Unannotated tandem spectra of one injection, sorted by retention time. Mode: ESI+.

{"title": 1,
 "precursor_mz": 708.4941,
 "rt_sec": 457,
 "mz_array": [495.2601, 439.2019, 607.3859, 496.2756, 705.4800, 664.4593, 551.3230, 669.4942, 383.1414, 663.4587, 647.4077, 706.4849, 440.2063, 497.2634],
 "intensity_array": [999, 792, 635, 544, 331, 324, 307, 287, 281, 277, 264, 247, 224, 220]}

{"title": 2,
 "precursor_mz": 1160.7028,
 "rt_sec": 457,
 "mz_array": [685.4341, 686.4381, 497.2748, 441.2169, 687.4395, 499.2941, 498.2793, 499.3895, 501.3842, 442.2253, 495.2637, 499.4316, 504.3722, 685.6324],
 "intensity_array": [999, 374, 221, 120, 120, 74, 72, 61, 57, 53, 51, 49, 46, 45]}

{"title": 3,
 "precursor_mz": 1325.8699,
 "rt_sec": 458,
 "mz_array": [663.4513, 551.3259, 607.3885, 495.2641, 664.4567, 608.3883, 552.3352, 496.2685, 439.2014, 665.4573, 440.2053, 553.3263, 685.4375, 497.2609],
 "intensity_array": [999, 938, 841, 724, 407, 346, 319, 293, 233, 136, 107, 54, 50, 47]}

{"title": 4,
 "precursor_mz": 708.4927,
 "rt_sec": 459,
 "mz_array": [551.3254, 607.3920, 495.2678, 608.3919, 496.2612, 439.2020, 497.2783, 384.1518, 383.1411, 663.4598, 706.4533, 705.5116, 687.4821, 664.5909],
 "intensity_array": [999, 874, 798, 694, 502, 479, 381, 350, 327, 309, 296, 291, 278, 273]}

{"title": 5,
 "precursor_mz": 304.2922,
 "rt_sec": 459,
 "mz_array": [212.2365, 182.2212, 147.1190, 123.1159, 278.0907, 276.1689, 177.1203, 263.1161, 302.2440, 304.2884, 204.1331, 159.8549, 221.0191],
 "intensity_array": [999, 456, 416, 342, 315, 295, 255, 215, 215, 208, 201, 194, 67]}

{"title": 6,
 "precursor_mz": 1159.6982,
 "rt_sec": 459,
 "mz_array": [685.4340, 686.4341, 497.3239, 497.2846, 687.4463, 498.2728, 495.2559, 499.3979, 226.9528, 498.3583, 663.4439, 158.9578, 493.3614, 499.3227],
 "intensity_array": [999, 637, 521, 447, 216, 214, 170, 130, 118, 101, 98, 95, 95, 94]}

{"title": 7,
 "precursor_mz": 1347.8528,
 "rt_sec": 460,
 "mz_array": [685.4355, 686.4379, 687.4412],
 "intensity_array": [999, 352, 107]}

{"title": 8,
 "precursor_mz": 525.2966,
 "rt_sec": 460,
 "mz_array": [275.1153, 276.1266, 481.2846, 523.3905, 229.1530, 161.1342, 230.1565, 283.1657, 194.1629, 229.1834, 311.2958, 347.1659, 398.1855, 278.8982],
 "intensity_array": [999, 862, 803, 794, 718, 470, 436, 436, 427, 393, 376, 376, 359, 350]}

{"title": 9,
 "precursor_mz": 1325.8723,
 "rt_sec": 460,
 "mz_array": [663.4526, 607.3889, 551.3270, 495.2659, 664.4522, 552.3311, 608.3908, 496.2700, 665.4554, 439.2048, 609.3962, 553.3312, 685.4412, 383.1373],
 "intensity_array": [999, 684, 583, 579, 356, 254, 250, 161, 113, 85, 62, 50, 41, 37]}

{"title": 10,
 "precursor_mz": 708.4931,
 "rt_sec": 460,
 "mz_array": [439.2023, 607.3914, 551.3225, 495.2647, 706.4896, 383.1323, 496.2733, 687.4718, 497.2779, 663.4588, 552.3167, 608.3930, 440.2039, 553.3303],
 "intensity_array": [999, 823, 729, 642, 498, 415, 310, 310, 278, 270, 262, 259, 243, 235]}

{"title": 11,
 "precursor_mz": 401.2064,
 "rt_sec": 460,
 "mz_array": [262.0563, 192.1436, 367.1069, 213.1604, 345.1687, 281.0796, 347.1458, 344.6747, 202.1674, 292.0905, 224.0688, 222.0395, 264.0180, 192.0140],
 "intensity_array": [999, 880, 868, 828, 776, 710, 697, 670, 657, 631, 618, 605, 605, 592]}

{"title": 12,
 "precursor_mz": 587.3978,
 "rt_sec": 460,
 "mz_array": [519.2527, 139.0349, 252.1528, 150.1109, 348.9706, 186.0974, 235.1521, 272.1946, 330.9822, 311.1589, 379.3108, 531.3895, 571.1424, 385.3040],
 "intensity_array": [999, 720, 720, 679, 599, 573, 573, 573, 573, 559, 546, 546, 546, 533]}

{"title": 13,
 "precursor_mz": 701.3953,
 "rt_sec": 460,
 "mz_array": [699.4814, 139.0748, 346.8026, 337.1556, 521.3162, 463.3205, 640.3569, 158.9680, 568.3252, 627.4332, 682.4067, 108.0862, 226.9471, 160.8229],
 "intensity_array": [999, 759, 679, 666, 653, 626, 626, 613, 613, 613, 613, 599, 599, 586]}

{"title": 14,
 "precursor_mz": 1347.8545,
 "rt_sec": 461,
 "mz_array": [685.4357, 686.4386, 687.4428, 688.4393],
 "intensity_array": [999, 396, 106, 24]}

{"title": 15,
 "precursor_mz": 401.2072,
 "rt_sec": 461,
 "mz_array": [325.1471, 278.0821, 352.6747, 137.1170, 244.8985, 272.1978, 173.1249, 222.0271, 266.0378, 353.6770, 280.1593, 326.1514, 188.1150, 289.9886],
 "intensity_array": [999, 916, 880, 714, 701, 690, 654, 630, 619, 606, 595, 595, 583, 583]}

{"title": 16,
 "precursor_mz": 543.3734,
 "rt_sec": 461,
 "mz_array": [541.4374, 299.2741, 123.1189, 285.1082, 122.1022, 173.8458, 400.1975, 87.0303, 215.0505, 355.2186, 497.3754, 315.3049, 525.3502, 170.1107],
 "intensity_array": [999, 700, 649, 637, 625, 625, 612, 562, 562, 562, 537, 525, 512, 487]}

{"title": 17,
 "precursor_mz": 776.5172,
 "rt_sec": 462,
 "mz_array": [607.3889, 551.3251, 495.2636, 439.1971, 440.2028, 663.4447, 496.2696, 608.3909, 383.1353, 114.0905, 497.2674, 774.4672, 774.0131, 697.4472],
 "intensity_array": [999, 864, 751, 652, 606, 600, 549, 549, 471, 461, 414, 368, 326, 316]}

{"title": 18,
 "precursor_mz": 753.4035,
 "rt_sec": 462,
 "mz_array": [685.4362, 686.4385, 710.3843, 711.3808, 94.0658, 712.3846, 687.4587, 203.0825, 693.4581, 386.2147, 308.1152, 496.2663, 499.0013, 750.5060],
 "intensity_array": [999, 352, 267, 224, 199, 170, 161, 157, 143, 130, 128, 128, 125, 123]}

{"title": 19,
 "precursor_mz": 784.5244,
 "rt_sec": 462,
 "mz_array": [122.0963, 124.0867, 495.2642, 123.0944, 551.3286, 607.3864, 439.2020, 107.0715, 685.4196, 552.3362, 383.1425, 496.2742, 664.4319, 106.9941],
 "intensity_array": [999, 178, 171, 153, 98, 67, 60, 53, 29, 26, 25, 25, 24, 23]}

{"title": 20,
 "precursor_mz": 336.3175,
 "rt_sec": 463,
 "mz_array": [95.0832, 123.1270, 124.0785, 155.0201, 107.0806, 102.0919, 237.1456, 265.1378, 110.1088, 316.2878, 109.1045, 155.1242, 240.1527, 282.1949],
 "intensity_array": [999, 659, 659, 626, 615, 538, 505, 505, 494, 483, 439, 439, 406, 406]}

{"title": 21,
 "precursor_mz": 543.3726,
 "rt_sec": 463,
 "mz_array": [459.2247, 157.1212, 390.7729, 421.3495, 431.2285, 299.1258, 322.1625, 220.1176, 540.3548, 163.1177, 173.0959, 540.4473, 541.8271, 297.1737],
 "intensity_array": [999, 932, 932, 932, 932, 910, 910, 865, 821, 799, 799, 799, 799, 777]}

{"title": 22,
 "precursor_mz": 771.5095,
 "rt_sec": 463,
 "mz_array": [108.0810, 439.2011, 685.4281, 109.0747, 663.4606, 419.2074, 551.3237, 495.2692, 498.1031, 187.0923, 387.2359, 279.0508, 310.9829, 607.3778],
 "intensity_array": [999, 213, 173, 132, 113, 93, 89, 81, 77, 72, 72, 67, 64, 64]}

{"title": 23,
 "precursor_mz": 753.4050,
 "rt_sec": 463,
 "mz_array": [685.4349, 686.4395, 687.4350, 709.3774, 94.0649, 608.7923, 720.3829, 439.2007, 647.4170, 179.1445, 711.3770, 692.9229, 710.3927, 750.9736],
 "intensity_array": [999, 365, 244, 229, 145, 118, 115, 113, 106, 102, 100, 93, 93, 93]}

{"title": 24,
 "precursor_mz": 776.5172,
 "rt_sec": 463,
 "mz_array": [439.2004, 551.3268, 495.2639, 607.3831, 552.3313, 383.1404, 114.0910, 663.4568, 664.4493, 497.2740, 608.3936, 496.2688, 774.8376, 113.1094],
 "intensity_array": [999, 873, 868, 737, 669, 655, 650, 466, 422, 407, 301, 291, 257, 252]}

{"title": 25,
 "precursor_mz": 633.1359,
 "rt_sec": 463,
 "mz_array": [631.4328, 265.1865, 194.9678, 95.0832, 622.7548, 209.0278, 227.0389, 604.8503, 135.1222, 268.9727, 285.0087, 223.0656, 226.0392, 249.1714],
 "intensity_array": [999, 367, 319, 301, 296, 290, 284, 284, 266, 260, 260, 254, 254, 254]}

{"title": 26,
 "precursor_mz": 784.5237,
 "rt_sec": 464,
 "mz_array": [122.0965, 124.0878, 495.2607, 123.0960, 607.3896, 439.2031, 608.3979, 107.0730, 551.3251, 686.4382, 106.0645, 663.4559, 383.1395, 685.4308],
 "intensity_array": [999, 117, 116, 86, 72, 68, 54, 44, 44, 42, 41, 33, 32, 26]}

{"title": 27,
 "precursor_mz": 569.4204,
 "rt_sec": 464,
 "mz_array": [363.2670, 219.1753, 157.1031, 307.2036, 251.1443, 220.1722, 364.2664, 292.1759, 252.1493, 142.0798, 513.3589, 249.1279, 514.2875, 129.0668],
 "intensity_array": [999, 449, 429, 385, 375, 290, 273, 270, 263, 223, 219, 216, 209, 199]}

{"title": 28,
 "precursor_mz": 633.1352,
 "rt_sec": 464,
 "mz_array": [631.4435, 356.0840, 227.0398, 301.0687, 173.0907, 223.0733, 267.3365, 299.0500, 466.2635, 282.0501, 318.1205, 208.0390, 288.1305, 355.0742],
 "intensity_array": [999, 836, 673, 652, 601, 530, 510, 489, 489, 479, 459, 448, 448, 438]}

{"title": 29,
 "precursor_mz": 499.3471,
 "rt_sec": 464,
 "mz_array": [161.1232, 497.2911, 289.2261, 203.1476, 411.1329, 431.5055, 416.1850, 151.1440, 125.0515, 444.7450, 145.0957, 179.1712, 217.1892, 141.0296],
 "intensity_array": [999, 864, 740, 703, 678, 666, 642, 629, 604, 592, 580, 568, 543, 530]}

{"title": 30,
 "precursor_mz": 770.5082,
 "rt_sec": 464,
 "mz_array": [108.0803, 685.4309, 495.2579, 109.0778, 551.3295, 439.2008, 110.0796, 150.0547, 438.2877, 767.0013, 219.1766, 727.3539, 700.4880, 350.3025],
 "intensity_array": [999, 370, 285, 215, 177, 168, 137, 98, 96, 94, 92, 90, 89, 85]}

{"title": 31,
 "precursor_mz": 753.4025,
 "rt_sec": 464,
 "mz_array": [685.4303, 686.4288, 94.0655, 710.3728, 750.4960, 648.4167, 701.0887, 670.4532, 687.4401, 419.2359, 331.2172, 510.3534, 669.4487, 746.5892],
 "intensity_array": [999, 397, 375, 143, 143, 139, 119, 113, 107, 105, 99, 99, 99, 99]}

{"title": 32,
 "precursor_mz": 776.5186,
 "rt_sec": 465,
 "mz_array": [551.3268, 495.2653, 496.2687, 552.3286, 607.3928, 383.1447, 439.1996, 608.3773, 663.4500, 497.2806, 217.1540, 553.3421, 118.0896, 440.1965],
 "intensity_array": [999, 958, 740, 618, 586, 477, 468, 459, 359, 354, 327, 291, 268, 268]}

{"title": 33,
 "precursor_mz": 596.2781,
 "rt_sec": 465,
 "mz_array": [596.2867, 497.2819, 498.2831, 578.4808, 213.1252, 309.1114, 300.2524, 298.3070, 361.2380, 511.5726, 503.2112, 594.7308, 557.6279, 594.2988],
 "intensity_array": [999, 74, 70, 59, 51, 48, 45, 44, 44, 42, 40, 40, 38, 38]}

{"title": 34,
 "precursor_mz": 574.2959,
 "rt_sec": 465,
 "mz_array": [116.0176, 445.1864, 147.1147, 543.2672, 361.1387, 305.0760, 242.9846, 537.3122, 299.0497, 375.0789, 446.2058, 545.2717, 235.0526, 417.1970],
 "intensity_array": [999, 891, 828, 725, 563, 534, 519, 500, 475, 450, 436, 411, 367, 323]}

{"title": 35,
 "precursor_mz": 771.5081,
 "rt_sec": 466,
 "mz_array": [108.0798, 109.0789, 551.3231, 495.2620, 685.4352, 663.4479, 552.3097, 439.2051, 607.4083, 269.1374, 148.0814, 635.4045, 438.2793, 113.0670],
 "intensity_array": [999, 236, 224, 205, 202, 144, 130, 121, 121, 106, 96, 87, 84, 82]}

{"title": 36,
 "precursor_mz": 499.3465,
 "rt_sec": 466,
 "mz_array": [497.3828, 497.2727, 499.3492, 294.1960, 389.2948, 282.1781, 497.3215, 135.1106, 235.1361, 484.4846, 142.0763, 203.1720, 313.1769, 373.2448],
 "intensity_array": [999, 854, 531, 521, 500, 479, 479, 468, 468, 458, 427, 427, 416, 416]}

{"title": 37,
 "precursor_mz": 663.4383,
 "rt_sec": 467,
 "mz_array": [495.2650, 439.2025, 383.1396, 551.3266, 496.2670, 327.0781, 552.3292, 607.3889, 440.2050, 384.1427, 608.3909, 251.0466, 328.0819, 497.2722],
 "intensity_array": [999, 684, 494, 448, 322, 225, 210, 164, 151, 96, 67, 60, 52, 49]}

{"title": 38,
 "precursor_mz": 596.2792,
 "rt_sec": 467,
 "mz_array": [441.2158, 569.4541, 498.2922, 536.0051, 190.9753, 137.9969, 537.2961, 577.9542, 372.0691, 465.2153, 593.3481, 259.2336, 488.9942, 575.5881],
 "intensity_array": [999, 804, 765, 739, 700, 635, 635, 609, 571, 558, 558, 545, 532, 532]}

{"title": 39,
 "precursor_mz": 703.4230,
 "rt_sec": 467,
 "mz_array": [701.4765, 682.4181, 495.2725, 699.9825, 701.4081, 697.3569, 551.3248, 551.3615, 403.7286, 686.3577, 439.2173, 501.3109, 685.4316, 363.0219],
 "intensity_array": [999, 860, 767, 684, 518, 444, 425, 416, 407, 407, 398, 398, 379, 370]}

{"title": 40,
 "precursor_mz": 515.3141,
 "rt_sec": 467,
 "mz_array": [291.0772, 347.1400, 403.2007, 197.0365, 459.2718, 348.1386, 147.1159, 404.2036, 460.2829, 293.0787, 149.0688, 215.0474, 472.2997, 229.1559],
 "intensity_array": [999, 855, 836, 347, 246, 240, 203, 198, 163, 152, 142, 142, 139, 134]}

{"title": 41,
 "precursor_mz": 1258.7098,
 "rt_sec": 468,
 "mz_array": [596.2922, 597.2921, 685.4219, 346.9651, 595.5208, 686.4464, 596.4821, 643.3663, 485.5453, 597.4374, 663.4623, 335.2865, 594.3327, 605.5111],
 "intensity_array": [999, 715, 262, 221, 195, 180, 172, 172, 161, 161, 161, 157, 157, 157]}

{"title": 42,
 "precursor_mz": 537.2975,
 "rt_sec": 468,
 "mz_array": [329.0934, 497.2772, 439.2257, 299.8353, 273.0290, 280.9725, 438.7003, 190.0248, 531.0768, 207.9845, 178.1177, 442.2259, 106.9036, 522.9983],
 "intensity_array": [999, 732, 666, 622, 566, 566, 566, 555, 555, 521, 500, 500, 488, 488]}

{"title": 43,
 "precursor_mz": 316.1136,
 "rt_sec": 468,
 "mz_array": [154.0161, 260.0563, 262.0560, 105.0484, 156.0130, 107.0485, 196.0698, 107.9950, 225.0975, 223.0388, 196.2511, 258.1837, 99.0033, 169.0479],
 "intensity_array": [999, 921, 604, 453, 443, 400, 395, 336, 288, 268, 258, 258, 253, 249]}

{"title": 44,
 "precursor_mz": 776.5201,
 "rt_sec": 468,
 "mz_array": [495.2621, 551.3282, 439.2002, 607.3896, 608.3881, 663.4399, 114.0912, 552.3359, 496.2685, 383.1388, 440.1987, 664.4630, 271.2068, 46.0046],
 "intensity_array": [999, 607, 459, 424, 424, 397, 392, 313, 309, 240, 182, 154, 124, 109]}

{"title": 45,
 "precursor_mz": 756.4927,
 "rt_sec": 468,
 "mz_array": [685.4334, 686.4299, 94.0648, 608.3945, 687.4222, 418.2584, 96.0697, 47.0213, 425.2562, 438.1710, 95.0774, 80.9854, 615.3167, 693.9240],
 "intensity_array": [999, 895, 363, 224, 216, 204, 193, 189, 181, 177, 174, 170, 170, 166]}

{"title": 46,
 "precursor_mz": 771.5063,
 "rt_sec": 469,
 "mz_array": [108.0797, 109.0744, 551.3273, 685.4358, 439.1953, 686.4376, 607.3872, 439.2095, 438.7789, 663.4317, 496.2690, 383.1421, 107.9288, 659.4493],
 "intensity_array": [999, 344, 344, 317, 286, 241, 237, 221, 181, 170, 150, 139, 125, 112]}

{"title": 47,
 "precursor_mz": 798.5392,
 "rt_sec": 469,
 "mz_array": [136.1109, 137.1063, 134.0958, 495.2741, 134.1245, 496.2785, 220.1825, 467.3214, 136.0747, 796.5451, 140.1470, 111.1031, 134.1453, 227.1957],
 "intensity_array": [999, 423, 232, 97, 94, 85, 80, 78, 75, 75, 74, 72, 72, 72]}

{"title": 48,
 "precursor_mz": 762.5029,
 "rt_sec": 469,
 "mz_array": [495.2704, 608.3944, 439.2006, 551.3170, 285.0642, 327.1114, 596.2997, 94.0650, 439.0631, 432.7591, 725.3828, 551.3253, 552.3215, 609.3965],
 "intensity_array": [999, 601, 562, 514, 504, 495, 495, 485, 466, 446, 446, 437, 437, 437]}

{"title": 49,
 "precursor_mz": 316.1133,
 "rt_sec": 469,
 "mz_array": [123.0771, 260.0578, 217.0284, 196.0701, 105.0451, 107.0493, 197.0845, 220.1149, 262.0612, 74.8859, 105.0694, 90.0346, 253.1461, 272.0651],
 "intensity_array": [999, 999, 948, 923, 863, 770, 737, 652, 576, 542, 542, 517, 508, 491]}

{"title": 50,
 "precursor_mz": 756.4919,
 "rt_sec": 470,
 "mz_array": [685.4336, 94.0646, 686.4363, 95.0722, 687.4494, 462.3270, 540.3831, 663.4495, 647.4206, 404.0331, 558.2962, 409.7624, 691.9180, 264.1862],
 "intensity_array": [999, 717, 473, 279, 226, 174, 174, 167, 164, 160, 157, 150, 150, 143]}

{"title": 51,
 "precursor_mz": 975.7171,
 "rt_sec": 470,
 "mz_array": [316.2632, 495.2664, 317.2645, 312.1755, 243.9419, 685.4330, 309.1301, 315.2745, 497.2733, 551.3298, 552.3363, 663.4494, 525.3456, 311.2747],
 "intensity_array": [999, 628, 509, 490, 446, 446, 421, 352, 346, 346, 333, 321, 314, 308]}

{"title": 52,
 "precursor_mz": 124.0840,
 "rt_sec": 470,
 "mz_array": [107.0721, 93.0544, 106.0622, 91.0398],
 "intensity_array": [999, 538, 384, 340]}

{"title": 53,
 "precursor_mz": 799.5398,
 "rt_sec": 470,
 "mz_array": [136.1125, 137.1083, 133.0750, 138.1116, 138.0951, 796.5310, 686.4276, 444.2713, 759.9901, 607.3864, 725.3646, 139.1123, 135.1107, 685.4274],
 "intensity_array": [999, 428, 194, 151, 148, 148, 142, 103, 86, 84, 83, 76, 75, 73]}

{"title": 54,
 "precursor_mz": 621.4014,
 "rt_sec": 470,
 "mz_array": [619.4289, 619.4696, 618.7485, 338.2711, 435.1686, 439.2137, 619.5459, 235.0204, 236.2425, 176.0414, 331.2175, 117.0918, 400.7990, 618.0457],
 "intensity_array": [999, 868, 549, 538, 439, 428, 428, 417, 417, 406, 395, 384, 362, 362]}

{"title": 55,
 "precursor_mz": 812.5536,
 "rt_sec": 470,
 "mz_array": [150.1266, 151.1239, 148.1120, 154.0948, 147.0924, 439.2179, 769.0044, 810.5059, 496.2397, 670.3149, 685.4340, 383.1347, 607.3922, 49.9651],
 "intensity_array": [999, 462, 388, 248, 217, 197, 169, 159, 154, 154, 149, 147, 147, 142]}

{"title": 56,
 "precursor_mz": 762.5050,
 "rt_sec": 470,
 "mz_array": [495.2634, 607.3931, 439.2032, 551.3226, 552.3259, 496.2592, 663.4446, 608.3880, 608.4091, 383.1331, 100.0735, 725.3644, 384.1399, 664.4586],
 "intensity_array": [999, 461, 439, 406, 228, 220, 200, 193, 187, 182, 167, 167, 162, 151]}

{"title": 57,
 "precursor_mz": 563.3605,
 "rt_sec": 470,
 "mz_array": [561.4037, 561.3568, 161.9861, 177.1655, 561.8195, 179.0675, 391.2008, 152.0755, 298.2661, 551.3249, 133.1008, 242.0165, 503.4485, 191.0251],
 "intensity_array": [999, 834, 524, 524, 466, 446, 427, 417, 407, 407, 378, 378, 359, 349]}

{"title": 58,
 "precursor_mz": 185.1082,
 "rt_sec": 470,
 "mz_array": [155.0617, 170.0718, 114.9541, 128.0632, 116.9712, 156.0653, 170.0951, 168.0790, 171.0830, 183.0822, 139.9870, 126.8341, 128.9657, 158.0934],
 "intensity_array": [999, 375, 353, 353, 345, 301, 272, 264, 250, 242, 235, 206, 176, 176]}

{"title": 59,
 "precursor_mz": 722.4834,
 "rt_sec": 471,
 "mz_array": [685.4350, 686.4370, 495.2640, 439.1992, 551.3270, 607.3884, 496.2669, 552.3300, 383.1403, 440.2069, 608.3934, 663.4538],
 "intensity_array": [999, 143, 114, 79, 74, 58, 43, 38, 36, 27, 24, 23]}

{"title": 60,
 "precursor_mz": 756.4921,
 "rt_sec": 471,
 "mz_array": [685.4348, 686.4397, 94.0643, 175.1340, 687.4371, 53.8974, 282.1917, 648.4050, 649.3055, 684.9147, 330.1750, 447.2547, 346.2688, 357.3449],
 "intensity_array": [999, 696, 646, 206, 182, 171, 171, 158, 158, 158, 142, 142, 140, 137]}

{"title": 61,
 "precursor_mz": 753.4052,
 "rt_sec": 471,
 "mz_array": [685.4323, 686.4329, 709.3726, 94.0644, 692.3984, 649.4293, 711.3842, 712.3580, 691.4044, 691.9056, 662.4120, 591.3528, 647.4051, 683.0303],
 "intensity_array": [999, 272, 204, 191, 148, 130, 129, 129, 122, 114, 100, 98, 98, 93]}

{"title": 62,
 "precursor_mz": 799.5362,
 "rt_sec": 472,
 "mz_array": [136.1125, 137.1087, 497.2687, 551.3069, 121.0896, 138.1033, 134.0970, 137.0702, 439.1913, 136.0864, 129.8396, 135.9704, 226.9679, 797.5325],
 "intensity_array": [999, 208, 132, 120, 115, 115, 86, 78, 72, 67, 65, 65, 65, 64]}

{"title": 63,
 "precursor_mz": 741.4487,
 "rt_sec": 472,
 "mz_array": [439.2037, 685.4338, 551.3297, 496.2681, 327.0802, 440.2021, 608.3927, 609.3967, 686.4352, 455.9296, 150.0962, 293.9846, 440.3279, 607.3874],
 "intensity_array": [999, 887, 795, 782, 776, 644, 585, 440, 414, 408, 381, 381, 368, 361]}

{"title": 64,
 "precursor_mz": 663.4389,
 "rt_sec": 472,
 "mz_array": [495.2649, 439.2031, 383.1407, 551.3276, 327.0780, 496.2680, 440.2055, 552.3292, 384.1438, 607.3875, 328.0805, 251.0463, 608.3919, 307.1085],
 "intensity_array": [999, 831, 625, 496, 312, 282, 248, 159, 135, 110, 65, 64, 51, 49]}

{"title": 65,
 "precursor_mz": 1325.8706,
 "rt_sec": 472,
 "mz_array": [663.4526, 551.3275, 607.3905, 495.2647, 664.4540, 608.3932, 552.3297, 496.2682, 439.2006, 665.4573, 553.3325, 609.3946, 497.2686, 440.2020],
 "intensity_array": [999, 960, 799, 786, 409, 335, 329, 287, 127, 85, 76, 72, 43, 29]}

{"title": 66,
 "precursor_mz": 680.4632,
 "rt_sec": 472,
 "mz_array": [495.2650, 439.2014, 551.3257, 607.3907, 496.2673, 383.1411, 440.2058, 552.3314, 608.3920, 663.4492, 384.1442, 327.0762, 553.3225, 664.4542],
 "intensity_array": [999, 777, 765, 572, 322, 287, 252, 238, 174, 153, 133, 100, 92, 85]}

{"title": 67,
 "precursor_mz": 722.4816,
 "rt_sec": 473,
 "mz_array": [685.4337, 686.4342, 495.2639, 551.3267, 439.2013, 607.3882, 552.3276, 608.3896, 496.2686, 383.1375, 663.4520, 440.2010],
 "intensity_array": [999, 180, 112, 94, 75, 72, 51, 38, 37, 34, 23, 20]}

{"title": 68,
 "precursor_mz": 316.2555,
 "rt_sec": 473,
 "mz_array": [300.2296, 301.2341, 286.2136, 158.0956, 214.1142, 230.1547, 276.9631, 245.1722, 285.1279, 174.1212, 300.2799, 198.0872, 260.0509, 276.0629],
 "intensity_array": [999, 818, 383, 293, 252, 247, 242, 237, 232, 227, 227, 212, 212, 212]}

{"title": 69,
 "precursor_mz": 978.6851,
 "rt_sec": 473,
 "mz_array": [316.2625, 317.2663, 975.7360, 313.2255, 976.7305, 318.2999, 687.4550, 665.4747, 685.4222, 495.2622, 312.3168, 316.1213, 976.6228, 319.1364],
 "intensity_array": [999, 390, 213, 141, 111, 85, 66, 63, 63, 62, 60, 58, 53, 51]}

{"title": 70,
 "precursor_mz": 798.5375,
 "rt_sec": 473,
 "mz_array": [136.1131, 137.1093, 495.2581, 685.4346, 686.4316, 138.1091, 439.2026, 134.0942, 757.3496, 796.5480, 551.3315, 608.3809, 110.8514, 97.9063],
 "intensity_array": [999, 215, 138, 117, 99, 98, 98, 72, 67, 65, 60, 58, 56, 55]}

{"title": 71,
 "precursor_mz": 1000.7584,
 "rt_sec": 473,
 "mz_array": [607.3898, 551.3256, 663.4526, 552.3266, 608.3845, 495.2615, 496.2701, 383.1326, 664.4536, 439.1909, 334.2449, 338.1901, 339.2849, 686.4377],
 "intensity_array": [999, 759, 691, 593, 466, 417, 406, 368, 364, 357, 353, 312, 308, 308]}

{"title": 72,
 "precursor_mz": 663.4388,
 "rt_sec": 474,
 "mz_array": [495.2655, 439.2036, 383.1413, 551.3273, 327.0787, 496.2682, 440.2067, 384.1436, 552.3303, 607.3902, 497.2704, 328.0809, 251.0466, 307.1093],
 "intensity_array": [999, 880, 600, 398, 324, 298, 253, 190, 163, 104, 64, 58, 56, 55]}

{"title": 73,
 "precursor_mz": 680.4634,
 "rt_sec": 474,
 "mz_array": [495.2635, 439.2022, 551.3254, 607.3899, 496.2676, 383.1407, 552.3279, 440.2069, 608.3941, 663.4502, 664.4517, 384.1444, 327.0769, 553.3302],
 "intensity_array": [999, 961, 859, 596, 458, 427, 272, 236, 225, 178, 131, 110, 107, 100]}

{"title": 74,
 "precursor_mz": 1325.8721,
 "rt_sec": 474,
 "mz_array": [663.4534, 607.3896, 551.3270, 495.2648, 664.4566, 608.3929, 552.3306, 496.2672, 439.2018, 665.4591, 609.3968, 497.2709, 553.3328, 440.2054],
 "intensity_array": [999, 827, 814, 773, 400, 319, 290, 200, 176, 120, 86, 54, 54, 45]}

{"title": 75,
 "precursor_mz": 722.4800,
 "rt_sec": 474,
 "mz_array": [685.4348, 686.4370, 495.2642, 551.3259, 439.2024, 607.3896, 496.2683, 608.3925, 383.1407, 552.3292, 663.4511, 440.2042],
 "intensity_array": [999, 178, 124, 78, 70, 57, 41, 35, 32, 31, 29, 21]}

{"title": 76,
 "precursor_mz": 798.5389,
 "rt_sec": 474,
 "mz_array": [136.1109, 137.1082, 495.2693, 134.0948, 795.5307, 121.0895, 138.0894, 685.4318, 796.5125, 93.0466, 108.0860, 607.3850, 496.2648, 673.3887],
 "intensity_array": [999, 436, 159, 155, 112, 111, 98, 91, 85, 83, 82, 78, 77, 77]}

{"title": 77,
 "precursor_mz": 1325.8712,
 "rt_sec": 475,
 "mz_array": [663.4532, 495.2649, 607.3900, 551.3282, 664.4551, 552.3320, 608.3927, 496.2675, 439.2017, 665.4561, 553.3314, 609.3947, 497.2704, 440.2062],
 "intensity_array": [999, 847, 834, 815, 360, 359, 331, 258, 116, 98, 81, 71, 35, 28]}

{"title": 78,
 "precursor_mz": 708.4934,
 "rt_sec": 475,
 "mz_array": [495.2625, 608.3889, 439.2003, 551.3264, 663.4598, 440.1994, 607.3908, 384.1461, 383.1385, 496.2639, 687.4636, 705.4796, 647.4255, 688.4677],
 "intensity_array": [999, 897, 883, 780, 474, 432, 423, 404, 335, 321, 321, 321, 288, 283]}

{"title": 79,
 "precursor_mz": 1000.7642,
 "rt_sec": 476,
 "mz_array": [495.2608, 607.3868, 551.3265, 439.2055, 663.4506, 664.4583, 665.4711, 608.3880, 552.3267, 338.3414, 341.2617, 256.2650, 496.2683, 609.4008],
 "intensity_array": [999, 827, 800, 542, 516, 390, 367, 357, 308, 278, 278, 271, 255, 248]}

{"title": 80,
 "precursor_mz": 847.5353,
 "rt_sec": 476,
 "mz_array": [185.1097, 188.1088, 187.0977, 685.4384, 186.1284, 187.1223, 189.1353, 495.2653, 184.1697, 186.0883, 807.9753, 666.3167, 209.0853, 739.4116],
 "intensity_array": [999, 354, 347, 337, 272, 259, 259, 246, 242, 226, 213, 193, 174, 170]}

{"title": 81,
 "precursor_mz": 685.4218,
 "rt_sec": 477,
 "mz_array": [685.4360],
 "intensity_array": [999]}

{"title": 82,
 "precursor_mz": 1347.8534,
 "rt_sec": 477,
 "mz_array": [685.4352, 686.4380, 687.4416, 688.4465],
 "intensity_array": [999, 500, 103, 24]}

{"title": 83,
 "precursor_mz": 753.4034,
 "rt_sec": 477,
 "mz_array": [685.4351, 94.0660, 686.4407, 647.4201, 750.5414, 667.3135, 709.3680, 664.3174, 117.1003, 439.2007, 688.4389, 722.3563, 592.2349, 691.9122],
 "intensity_array": [999, 576, 401, 258, 157, 138, 138, 128, 124, 120, 120, 112, 108, 108]}

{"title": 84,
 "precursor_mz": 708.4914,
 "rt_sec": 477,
 "mz_array": [551.3297, 607.3858, 495.2686, 439.1964, 440.2003, 496.2717, 647.4286, 687.4736, 552.3289, 609.4014, 663.4609, 705.4943, 383.1349, 664.4681],
 "intensity_array": [999, 853, 783, 616, 508, 491, 486, 405, 383, 383, 383, 383, 340, 319]}

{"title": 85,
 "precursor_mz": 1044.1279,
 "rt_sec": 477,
 "mz_array": [691.9144, 691.4115, 692.4162, 692.9133, 647.4230, 693.4095, 385.2855, 701.9221, 722.3782, 663.4474, 694.3996, 648.4229, 662.4349, 693.9100],
 "intensity_array": [999, 864, 629, 399, 318, 207, 171, 171, 163, 161, 158, 150, 144, 119]}

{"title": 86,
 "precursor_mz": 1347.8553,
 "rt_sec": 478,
 "mz_array": [685.4344, 686.4374, 687.4401, 688.4403],
 "intensity_array": [999, 367, 103, 21]}

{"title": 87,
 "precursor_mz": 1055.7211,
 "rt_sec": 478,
 "mz_array": [685.4348, 393.2949, 686.4373, 394.3004, 687.4423, 395.3022],
 "intensity_array": [999, 554, 513, 169, 137, 27]}

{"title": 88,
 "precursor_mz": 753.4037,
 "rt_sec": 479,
 "mz_array": [685.4328, 686.4334, 94.0647, 692.4297, 706.3213, 687.4463, 687.4806, 691.9070, 495.2422, 691.4283, 145.0550, 552.3391, 579.3862, 662.4376],
 "intensity_array": [999, 432, 317, 159, 155, 134, 122, 122, 118, 104, 102, 100, 100, 100]}

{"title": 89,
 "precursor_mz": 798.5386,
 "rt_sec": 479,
 "mz_array": [136.1114, 137.1120, 134.0945, 552.3108, 138.1062, 685.4304, 796.5410, 496.2698, 795.5399, 439.2052, 604.4002, 388.8553, 120.0762, 139.0793],
 "intensity_array": [999, 428, 255, 127, 126, 124, 112, 107, 102, 96, 88, 85, 83, 82]}

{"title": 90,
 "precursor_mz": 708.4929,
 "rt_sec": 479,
 "mz_array": [495.2652, 607.3952, 439.2013, 551.3248, 552.3350, 687.4658, 383.1357, 496.2719, 665.4720, 663.4547, 669.4676, 705.4984, 609.3820, 440.2156],
 "intensity_array": [999, 958, 796, 740, 504, 416, 393, 370, 342, 338, 324, 324, 319, 296]}

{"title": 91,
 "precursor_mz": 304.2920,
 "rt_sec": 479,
 "mz_array": [212.2369, 242.1092, 287.2123, 188.0655, 148.1105, 91.0539, 214.2484, 188.1064, 302.1905, 262.1163, 273.1278, 304.2926, 230.0790, 171.1141],
 "intensity_array": [999, 335, 335, 328, 321, 314, 306, 292, 277, 270, 241, 233, 197, 124]}

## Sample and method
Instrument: maXis
Preparation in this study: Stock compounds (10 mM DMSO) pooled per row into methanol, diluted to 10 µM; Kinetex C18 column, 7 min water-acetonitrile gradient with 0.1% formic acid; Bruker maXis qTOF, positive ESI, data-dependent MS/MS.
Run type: standard
Dose: 10 µM
Extract: methanol
Project: NIH Pharmacologically Active Library
